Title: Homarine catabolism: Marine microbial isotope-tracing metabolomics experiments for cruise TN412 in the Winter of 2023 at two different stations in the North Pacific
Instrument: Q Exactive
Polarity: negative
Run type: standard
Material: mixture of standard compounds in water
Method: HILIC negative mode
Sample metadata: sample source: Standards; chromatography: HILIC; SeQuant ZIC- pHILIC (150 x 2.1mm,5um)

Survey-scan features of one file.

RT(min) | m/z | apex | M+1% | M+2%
3.41 | 200.057 | 6.1e4 | - | -
3.41 | 178.073 | 5.4e4 | - | -
3.41 | 147.055 | 5.0e4 | - | -
3.41 | 205.073 | 4.9e4 | - | -
3.41 | 97.003 | 4.9e4 | - | -
3.41 | 149.035 | 4.1e4 | - | -
3.41 | 172.070 | 3.7e4 | - | -
3.42 | 61.036 | 7.2e4 | - | -
3.42 | 103.029 | 4.7e4 | - | -
3.44 | 152.082 | 4.9e4 | - | -
3.45 | 283.264 | 4.2e5 | - | -
3.45 | 283.630 | 3.5e4 | - | -
3.47 | 61.017 | 2.4e5 | - | -
3.47 | 212.235 | 3.9e4 | - | -
3.47 | 87.007 | 3.6e4 | - | -
3.48 | 108.056 | 3.5e5 | - | -
3.48 | 135.067 | 2.8e5 | - | -
3.48 | 149.046 | 2.7e5 | - | -
3.48 | 108.019 | 2.6e5 | - | -
3.48 | 98.024 | 2.1e5 | - | -
3.48 | 162.078 | 1.9e5 | - | -
3.48 | 161.046 | 1.9e5 | - | -
3.48 | 160.062 | 1.5e5 | - | -
3.48 | 216.089 | 1.5e5 | - | -
3.48 | 200.094 | 1.4e5 | - | -
3.48 | 173.046 | 1.4e5 | - | -
3.48 | 164.046 | 1.3e5 | - | -
3.48 | 96.008 | 1.3e5 | - | -
3.48 | 164.082 | 1.3e5 | - | -
3.48 | 104.024 | 1.2e5 | - | -
3.48 | 94.040 | 1.1e5 | - | -
3.48 | 137.046 | 1.1e5 | - | -
3.48 | 94.003 | 1.0e5 | - | -
3.48 | 158.046 | 1.0e5 | - | -
3.48 | 112.050 | 9.8e4 | - | -
3.48 | 127.050 | 9.6e4 | - | -
3.48 | 179.057 | 9.3e4 | - | -
3.48 | 146.046 | 8.9e4 | - | -
3.48 | 193.072 | 8.6e4 | - | -
3.48 | 203.093 | 8.3e4 | - | -
3.48 | 191.057 | 8.2e4 | - | -
3.48 | 139.050 | 8.1e4 | - | -
3.48 | 119.035 | 7.7e4 | - | -
3.48 | 146.054 | 7.6e4 | - | -
3.48 | 149.082 | 7.4e4 | - | -
3.48 | 176.057 | 6.8e4 | - | -
3.48 | 137.071 | 6.3e4 | - | -
3.48 | 112.039 | 6.2e4 | - | -
3.48 | 159.030 | 6.1e4 | - | -
3.48 | 85.039 | 5.8e4 | - | -
3.48 | 132.030 | 5.4e4 | - | -
3.48 | 223.073 | 5.3e4 | - | -
3.48 | 126.030 | 5.0e4 | - | -
3.48 | 99.055 | 4.9e4 | - | -
3.48 | 217.084 | 4.8e4 | - | -
3.48 | 257.116 | 4.4e4 | - | -
3.48 | 119.043 | 4.0e4 | - | -
3.48 | 165.041 | 3.9e4 | - | -
3.50 | 116.927 | 3.9e5 | - | -
3.50 | 300.979 | 5.8e4 | - | -
3.50 | 212.017 | 4.2e4 | - | -
3.51 | 61.004 | 6.0e4 | - | -
3.51 | 199.170 | 4.3e4 | - | -
3.54 | 211.058 | 1.3e5 | - | -
3.56 | 71.013 | 3.9e4 | - | -
3.57 | 109.051 | 9.4e4 | - | -
3.57 | 171.138 | 4.3e4 | - | -
3.57 | 83.043 | 3.5e4 | - | -
3.59 | 133.038 | 1.6e5 | - | -
3.59 | 129.091 | 5.3e4 | - | -
3.59 | 212.235 | 5.0e4 | - | -
3.59 | 226.978 | 4.2e4 | - | -
3.59 | 132.019 | 3.6e4 | - | -
3.60 | 149.059 | 1.5e5 | - | -
3.60 | 211.912 | 5.4e4 | - | -
3.60 | 114.935 | 4.5e4 | - | -
3.60 | 100.076 | 3.7e4 | - | -
3.62 | 61.017 | 2.3e5 | - | -
3.62 | 311.169 | 4.7e4 | - | -
3.62 | 237.089 | 3.9e4 | - | -
3.64 | 134.059 | 7.5e4 | - | -
3.64 | 149.054 | 4.6e4 | - | -
3.64 | 243.100 | 3.8e4 | - | -
3.64 | 164.065 | 3.5e4 | - | -
3.65 | 238.127 | 5.7e4 | - | -
3.65 | 187.073 | 4.4e4 | - | -
3.65 | 151.050 | 4.4e4 | - | -
3.67 | 117.019 | 9.3e4 | - | -
3.67 | 147.055 | 5.5e4 | - | -
3.68 | 61.036 | 6.2e4 | - | -
3.70 | 139.061 | 5.2e4 | - | -
3.70 | 199.170 | 4.7e4 | - | -
3.70 | 137.054 | 3.8e4 | - | -
3.71 | 112.998 | 4.6e4 | - | -
3.74 | 108.044 | 4.1e4 | - | -
3.74 | 252.100 | 3.8e4 | - | -
3.77 | 114.935 | 5.4e4 | - | -
3.77 | 158.035 | 4.1e4 | - | -
3.79 | 147.030 | 9.1e4 | - | -
3.79 | 172.051 | 4.5e4 | - | -
3.80 | 227.105 | 4.7e4 | - | -
3.80 | 159.030 | 4.6e4 | - | -
3.82 | 215.104 | 5.0e4 | - | -
3.82 | 212.132 | 4.5e4 | - | -
3.83 | 136.990 | 8.1e4 | - | -
3.83 | 100.003 | 4.1e4 | - | -
3.85 | 228.932 | 7.6e4 | - | -
3.85 | 154.061 | 4.3e4 | - | -
3.86 | 96.976 | 9.0e4 | - | -
3.86 | 97.003 | 4.5e4 | - | -
3.86 | 90.970 | 3.6e4 | - | -
3.88 | 211.073 | 5.6e4 | - | -
3.88 | 194.905 | 3.8e4 | - | -
3.89 | 134.071 | 2.2e5 | - | -
3.89 | 141.000 | 9.1e4 | - | -
3.89 | 110.071 | 4.2e4 | - | -
3.91 | 164.057 | 5.3e4 | - | -
3.91 | 68.024 | 5.0e4 | - | -
3.91 | 179.057 | 4.8e4 | - | -
3.91 | 99.055 | 4.7e4 | - | -
3.91 | 132.019 | 4.6e4 | - | -
3.91 | 199.062 | 4.2e4 | - | -
3.91 | 193.072 | 4.1e4 | - | -
3.91 | 129.091 | 4.0e4 | - | -
3.91 | 171.138 | 3.9e4 | - | -
3.91 | 187.098 | 3.8e4 | - | -
3.91 | 229.084 | 3.8e4 | - | -
3.92 | 211.912 | 7.9e4 | - | -
3.92 | 312.011 | 4.9e4 | - | -
3.92 | 114.935 | 4.5e4 | - | -
3.96 | 61.027 | 6.2e4 | - | -
3.96 | 61.036 | 6.1e4 | - | -
3.96 | 197.083 | 4.0e4 | - | -
3.97 | 221.154 | 4.6e4 | - | -
3.97 | 157.011 | 4.3e4 | - | -
3.97 | 311.169 | 4.0e4 | - | -
4.02 | 237.089 | 6.5e4 | - | -
4.02 | 138.019 | 4.7e4 | - | -
4.03 | 212.876 | 3.9e4 | - | -
4.03 | 124.059 | 3.7e4 | - | -
4.05 | 104.024 | 1.1e5 | - | -
4.05 | 72.992 | 7.1e4 | - | -
4.05 | 178.061 | 5.2e4 | - | -
4.05 | 218.104 | 4.3e4 | - | -
4.05 | 242.105 | 4.1e4 | - | -
4.05 | 115.039 | 3.9e4 | - | -
4.06 | 189.089 | 3.7e4 | - | -
4.08 | 151.011 | 4.0e4 | - | -
4.08 | 178.073 | 3.5e4 | - | -
4.10 | 283.637 | 4.3e4 | - | -
4.11 | 108.019 | 2.2e5 | - | -
4.11 | 61.115 | 1.8e5 | - | -
4.11 | 114.935 | 7.8e4 | - | -
4.11 | 187.073 | 6.7e4 | - | -
4.11 | 73.016 | 6.5e4 | - | -
4.11 | 172.957 | 6.0e4 | - | -
4.11 | 96.044 | 4.7e4 | - | -
4.11 | 212.132 | 4.2e4 | - | -
4.13 | 112.984 | 4.6e4 | - | -
4.14 | 214.081 | 1.4e5 | - | -
4.14 | 61.036 | 6.9e4 | - | -
4.14 | 112.998 | 4.9e4 | - | -
4.14 | 131.043 | 3.8e4 | - | -
4.16 | 103.029 | 3.5e4 | - | -
4.17 | 198.078 | 1.7e5 | - | -
4.17 | 61.027 | 8.0e4 | - | -
4.19 | 61.001 | 4.1e5 | - | -
4.19 | 172.070 | 4.8e4 | - | -
4.19 | 74.993 | 3.7e4 | - | -
4.19 | 180.077 | 3.5e4 | - | -
4.20 | 61.017 | 3.1e5 | - | -
4.20 | 184.007 | 5.8e4 | - | -
4.22 | 164.065 | 3.6e4 | - | -
4.23 | 300.979 | 8.2e4 | - | -
4.23 | 110.975 | 5.7e4 | - | -
4.23 | 71.013 | 4.5e4 | - | -
4.23 | 178.061 | 3.7e4 | - | -
4.25 | 114.018 | 1.2e5 | - | -
4.26 | 116.024 | 2.2e5 | - | -
4.26 | 113.034 | 1.0e5 | - | -
4.26 | 112.039 | 8.5e4 | - | -
4.26 | 119.035 | 7.4e4 | - | -
4.26 | 119.048 | 6.9e4 | - | -
4.26 | 211.073 | 6.3e4 | - | -
4.26 | 239.105 | 6.3e4 | - | -
4.26 | 146.046 | 5.8e4 | - | -
4.26 | 230.105 | 5.7e4 | - | -
4.26 | 149.054 | 5.6e4 | - | -
4.26 | 137.071 | 5.1e4 | - | -
4.26 | 94.003 | 5.1e4 | - | -
4.26 | 255.100 | 4.9e4 | - | -
4.26 | 193.072 | 4.4e4 | - | -
4.26 | 131.043 | 4.4e4 | - | -
4.26 | 139.061 | 3.8e4 | - | -
4.28 | 229.084 | 3.9e4 | - | -
4.30 | 169.051 | 6.3e4 | - | -
4.30 | 115.039 | 5.4e4 | - | -
4.30 | 154.061 | 4.2e4 | - | -
4.31 | 82.953 | 1.7e5 | - | -
4.31 | 138.019 | 4.6e4 | - | -
